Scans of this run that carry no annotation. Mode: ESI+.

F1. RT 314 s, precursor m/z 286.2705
m=222.033 h=66; m=225.168 h=97; m=234.218 h=75
m=249.045 h=103; m=250.258 h=91; m=263.061 h=61
m=268.263 h=999; m=269.261 h=148; m=270.261 h=82

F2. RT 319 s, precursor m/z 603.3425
m=110.106 h=138; m=125.092 h=148; m=189.108 h=709
m=227.124 h=814; m=227.923 h=113; m=228.128 h=198
m=245.142 h=118; m=278.174 h=143; m=305.165 h=105
m=380.197 h=148; m=397.220 h=523; m=398.229 h=105
m=399.238 h=163; m=415.229 h=999; m=416.222 h=130
m=469.102 h=108; m=487.008 h=118; m=549.303 h=148
m=567.317 h=255; m=568.301 h=130; m=585.330 h=323
m=586.327 h=255

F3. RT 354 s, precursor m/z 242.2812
m=162.067 h=128; m=185.009 h=91; m=220.946 h=105
m=242.282 h=999

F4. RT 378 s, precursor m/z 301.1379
m=90.949 h=16; m=145.012 h=12; m=245.066 h=29
m=266.202 h=9; m=283.221 h=29; m=301.141 h=999

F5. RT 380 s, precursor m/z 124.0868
m=124.036 h=414; m=124.086 h=999

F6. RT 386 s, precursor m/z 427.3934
m=101.071 h=13; m=147.114 h=16; m=169.126 h=21
m=179.075 h=14; m=197.133 h=13; m=218.041 h=10
m=223.091 h=12; m=267.268 h=10; m=281.137 h=13
m=321.194 h=11; m=324.122 h=12; m=324.324 h=999
m=325.324 h=249; m=326.027 h=13; m=326.330 h=23
m=372.737 h=19; m=373.266 h=10; m=383.195 h=22
m=385.173 h=25; m=407.273 h=11; m=425.220 h=12
m=427.388 h=261

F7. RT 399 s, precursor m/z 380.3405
m=105.929 h=65; m=125.032 h=178; m=133.088 h=168
m=195.121 h=653; m=196.120 h=107; m=199.134 h=149
m=213.221 h=372; m=223.133 h=65; m=237.919 h=152
m=257.234 h=91; m=260.042 h=36; m=264.052 h=107
m=279.022 h=155; m=291.169 h=194; m=302.282 h=139
m=331.208 h=120; m=362.138 h=97; m=363.306 h=999
m=364.308 h=604; m=365.319 h=116

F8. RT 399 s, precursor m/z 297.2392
m=97.093 h=136; m=103.073 h=102; m=164.148 h=44
m=257.245 h=80; m=297.235 h=999

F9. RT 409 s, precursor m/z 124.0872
m=124.036 h=265; m=124.087 h=999

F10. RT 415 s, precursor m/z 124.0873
m=98.106 h=19; m=124.086 h=999

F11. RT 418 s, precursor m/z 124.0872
m=123.095 h=27; m=124.033 h=155; m=124.085 h=999

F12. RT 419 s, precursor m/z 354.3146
m=121.072 h=95; m=124.051 h=75; m=131.087 h=93
m=135.085 h=94; m=147.083 h=94; m=171.114 h=59
m=183.133 h=94; m=197.154 h=57; m=220.023 h=72
m=237.116 h=71; m=251.266 h=98; m=265.220 h=72
m=268.256 h=94; m=313.181 h=69; m=313.297 h=406
m=314.294 h=68; m=331.302 h=999; m=332.306 h=276
m=333.313 h=80; m=349.307 h=129; m=352.288 h=60
m=354.318 h=614

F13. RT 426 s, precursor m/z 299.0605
m=203.001 h=71; m=247.008 h=62; m=248.986 h=316
m=251.025 h=39; m=256.273 h=269; m=257.261 h=99
m=265.018 h=81; m=266.013 h=101; m=266.993 h=176
m=267.996 h=123; m=281.062 h=82; m=283.032 h=242
m=284.032 h=196; m=285.013 h=49; m=285.034 h=71
m=287.017 h=72; m=294.069 h=67; m=299.063 h=999

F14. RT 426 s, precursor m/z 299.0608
m=223.024 h=73; m=225.083 h=58; m=237.099 h=53
m=240.951 h=28; m=241.025 h=73; m=248.993 h=53
m=250.155 h=25; m=256.272 h=62; m=257.239 h=45
m=264.982 h=48; m=265.015 h=31; m=267.001 h=38
m=268.009 h=93; m=281.052 h=168; m=282.061 h=25
m=283.027 h=125; m=283.053 h=57; m=284.027 h=89
m=284.148 h=33; m=285.027 h=171; m=297.021 h=44
m=299.061 h=999

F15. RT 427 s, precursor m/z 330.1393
m=125.133 h=229; m=199.042 h=141; m=207.125 h=90
m=239.232 h=187; m=248.989 h=154; m=266.995 h=80
m=283.033 h=103; m=287.995 h=51; m=291.153 h=92
m=299.065 h=999; m=301.056 h=298; m=311.286 h=141
m=313.103 h=87; m=313.123 h=113; m=313.270 h=349
m=314.391 h=28

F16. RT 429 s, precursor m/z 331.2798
m=81.070 h=190; m=97.100 h=125; m=109.097 h=142
m=123.116 h=159; m=125.069 h=182; m=158.939 h=145
m=208.130 h=176; m=239.241 h=488; m=247.104 h=329
m=249.093 h=142; m=257.250 h=429; m=266.224 h=190
m=281.056 h=196; m=283.027 h=264; m=299.064 h=508
m=300.060 h=142; m=302.055 h=142; m=313.116 h=142
m=313.191 h=139; m=313.277 h=999; m=314.270 h=233
m=314.289 h=176

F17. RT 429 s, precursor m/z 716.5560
m=89.063 h=178; m=99.042 h=168; m=117.087 h=437
m=173.083 h=248; m=177.111 h=454; m=190.054 h=133
m=195.985 h=154; m=197.229 h=136; m=212.103 h=192
m=227.127 h=140; m=231.173 h=210; m=245.142 h=171
m=251.105 h=185; m=330.312 h=192; m=347.163 h=154
m=398.244 h=203; m=447.317 h=238; m=561.327 h=168
m=655.502 h=192; m=699.520 h=143; m=712.495 h=182
m=716.558 h=999

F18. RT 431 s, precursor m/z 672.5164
m=89.061 h=860; m=128.959 h=619; m=133.087 h=872
m=187.161 h=885; m=200.110 h=721; m=219.113 h=885
m=221.139 h=961; m=225.148 h=695; m=231.213 h=695
m=270.188 h=607; m=271.106 h=834; m=312.293 h=936
m=353.209 h=733; m=365.317 h=594; m=411.086 h=822
m=431.250 h=657; m=449.306 h=632; m=465.358 h=632
m=492.318 h=582; m=655.502 h=733; m=655.529 h=999
m=669.346 h=860

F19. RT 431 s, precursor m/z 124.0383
m=123.092 h=174; m=124.032 h=297; m=124.088 h=999
m=124.208 h=34

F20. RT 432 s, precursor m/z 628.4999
m=127.113 h=88; m=133.083 h=105; m=169.121 h=106
m=183.050 h=77; m=195.097 h=59; m=229.156 h=71
m=234.030 h=66; m=235.127 h=74; m=246.042 h=77
m=247.094 h=62; m=270.221 h=108; m=353.211 h=78
m=415.251 h=80; m=453.327 h=83; m=458.983 h=59
m=486.162 h=60; m=579.467 h=69; m=609.417 h=56
m=611.480 h=105; m=612.472 h=168; m=626.509 h=63
m=628.505 h=999

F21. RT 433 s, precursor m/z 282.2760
m=95.088 h=97; m=97.104 h=171; m=123.119 h=97
m=134.995 h=105; m=220.203 h=168; m=265.251 h=107
m=266.250 h=117; m=274.966 h=51; m=282.279 h=999

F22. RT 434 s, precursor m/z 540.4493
m=89.062 h=78; m=111.116 h=78; m=112.079 h=60
m=133.085 h=154; m=173.094 h=70; m=173.127 h=57
m=177.109 h=112; m=250.109 h=71; m=283.170 h=82
m=292.145 h=59; m=319.929 h=84; m=327.202 h=155
m=329.302 h=109; m=341.256 h=67; m=410.409 h=87
m=463.329 h=89; m=497.280 h=105; m=505.406 h=61
m=523.414 h=385; m=524.426 h=163; m=537.325 h=63
m=540.452 h=999

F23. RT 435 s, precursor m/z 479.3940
m=123.123 h=309; m=133.089 h=608; m=135.099 h=338
m=173.140 h=309; m=175.147 h=270; m=177.111 h=517
m=195.122 h=285; m=221.131 h=280; m=243.116 h=261
m=253.061 h=150; m=283.183 h=999; m=284.173 h=333
m=285.258 h=217; m=307.131 h=212; m=309.267 h=352
m=329.298 h=352; m=435.362 h=159; m=463.125 h=111
m=479.388 h=618

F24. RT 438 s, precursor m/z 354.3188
m=96.997 h=68; m=97.050 h=87; m=99.068 h=189
m=117.078 h=82; m=118.090 h=79; m=131.084 h=102
m=135.090 h=71; m=147.083 h=244; m=153.171 h=84
m=189.175 h=68; m=230.154 h=71; m=251.275 h=67
m=261.239 h=85; m=290.257 h=82; m=313.294 h=335
m=314.289 h=84; m=331.307 h=876; m=332.312 h=146
m=333.298 h=135; m=333.325 h=68; m=349.321 h=228
m=354.321 h=999

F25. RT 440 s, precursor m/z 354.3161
m=89.040 h=40; m=95.014 h=30; m=97.046 h=80
m=97.099 h=40; m=117.072 h=76; m=121.069 h=50
m=127.092 h=41; m=131.086 h=107; m=227.132 h=32
m=237.217 h=41; m=257.219 h=31; m=285.265 h=50
m=297.275 h=55; m=312.284 h=30; m=313.290 h=266
m=314.292 h=64; m=331.303 h=896; m=332.304 h=219
m=335.293 h=45; m=349.312 h=103; m=350.315 h=49
m=354.317 h=999

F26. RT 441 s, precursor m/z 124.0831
m=123.093 h=138; m=124.035 h=209; m=124.086 h=999

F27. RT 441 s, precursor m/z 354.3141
m=89.041 h=120; m=96.087 h=98; m=97.109 h=74
m=99.061 h=101; m=111.064 h=106; m=113.075 h=80
m=115.056 h=85; m=115.095 h=76; m=121.066 h=134
m=135.088 h=112; m=151.083 h=89; m=211.038 h=105
m=252.872 h=79; m=259.167 h=69; m=282.906 h=90
m=285.247 h=93; m=295.283 h=137; m=313.296 h=217
m=314.316 h=77; m=331.304 h=999; m=332.300 h=315
m=354.316 h=742

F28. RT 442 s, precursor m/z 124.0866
m=124.036 h=169; m=124.086 h=999

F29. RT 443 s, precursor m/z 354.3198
m=95.020 h=54; m=99.066 h=134; m=126.133 h=57
m=129.105 h=53; m=131.084 h=79; m=150.100 h=53
m=154.103 h=65; m=195.132 h=53; m=210.084 h=49
m=211.185 h=50; m=283.166 h=61; m=293.195 h=47
m=303.263 h=49; m=311.188 h=62; m=313.291 h=249
m=314.293 h=65; m=331.302 h=859; m=332.304 h=408
m=333.302 h=83; m=338.348 h=47; m=349.307 h=88
m=354.318 h=999

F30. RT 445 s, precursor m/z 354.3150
m=85.102 h=70; m=95.014 h=63; m=99.056 h=81
m=107.056 h=60; m=117.074 h=46; m=131.092 h=55
m=147.082 h=73; m=163.111 h=44; m=239.216 h=53
m=254.296 h=43; m=295.209 h=53; m=313.291 h=226
m=314.167 h=43; m=314.291 h=110; m=330.300 h=52
m=331.301 h=999; m=332.308 h=316; m=333.302 h=52
m=336.234 h=59; m=349.320 h=105; m=352.215 h=58
m=354.316 h=739

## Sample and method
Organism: Homo sapiens
MS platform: maXis
Preparation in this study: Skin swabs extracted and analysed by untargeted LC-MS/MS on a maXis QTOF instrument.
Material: skin swab
Clinical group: healthy
Title: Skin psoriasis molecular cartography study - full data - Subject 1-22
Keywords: Skin, Psoriasis
